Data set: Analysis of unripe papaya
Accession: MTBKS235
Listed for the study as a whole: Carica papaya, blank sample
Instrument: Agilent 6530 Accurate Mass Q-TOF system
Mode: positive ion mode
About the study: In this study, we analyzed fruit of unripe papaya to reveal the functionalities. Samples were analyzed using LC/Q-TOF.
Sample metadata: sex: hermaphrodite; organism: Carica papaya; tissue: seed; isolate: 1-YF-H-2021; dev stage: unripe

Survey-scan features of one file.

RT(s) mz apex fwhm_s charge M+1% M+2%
144 124.011 1.6e3 9 - - -
144 139.057 1.6e3 2 - - -
144 254.969 3.7e3 7 - - -
144 263.014 2.0e3 9 - - -
144 301.040 1.7e3 8 - - -
144 229.017 1.6e3 7 - - -
144 155.079 1.4e3 11 - - -
144 215.039 1.8e3 3 - - -
144 286.922 1.6e3 10 - - -
144 128.950 1.3e3 6 - - -
144 167.019 1.2e3 1 - - -
144 426.039 3.2e3 13 - - -
144 224.005 1.5e3 4 2 41 -
144 95.001 1.2e3 1 - - -
145 129.020 1.5e3 2 - - -
145 210.088 1.3e3 2 - - -
145 257.129 3.7e3 10 - - -
145 317.966 1.3e3 3 - - -
145 147.018 2.0e3 6 - - -
145 322.107 1.2e3 3 - - -
145 155.016 1.2e3 2 - - -
146 238.075 1.8e3 2 - - -
146 175.014 1.5e3 5 - - -
146 71.013 1.3e3 15 - - -
146 152.052 2.3e3 2 - - -
146 250.125 1.7e3 8 - - -
146 207.048 1.3e3 3 - - -
147 129.014 1.5e3 2 - - -
147 240.074 1.2e3 2 - - -
147 123.511 2.3e3 12 - - -
147 231.988 2.2e3 3 - - -
147 157.006 2.3e3 17 - - -
147 409.177 2.0e3 3 - - -
147 294.112 1.9e3 3 - - -
147 95.003 1.3e3 6 - - -
147 215.038 1.9e3 3 - - -
147 86.993 1.8e3 9 - - -
147 286.918 1.6e3 5 - - -
148 247.126 4.0e3 6 - - -
148 167.018 1.2e3 1 - - -
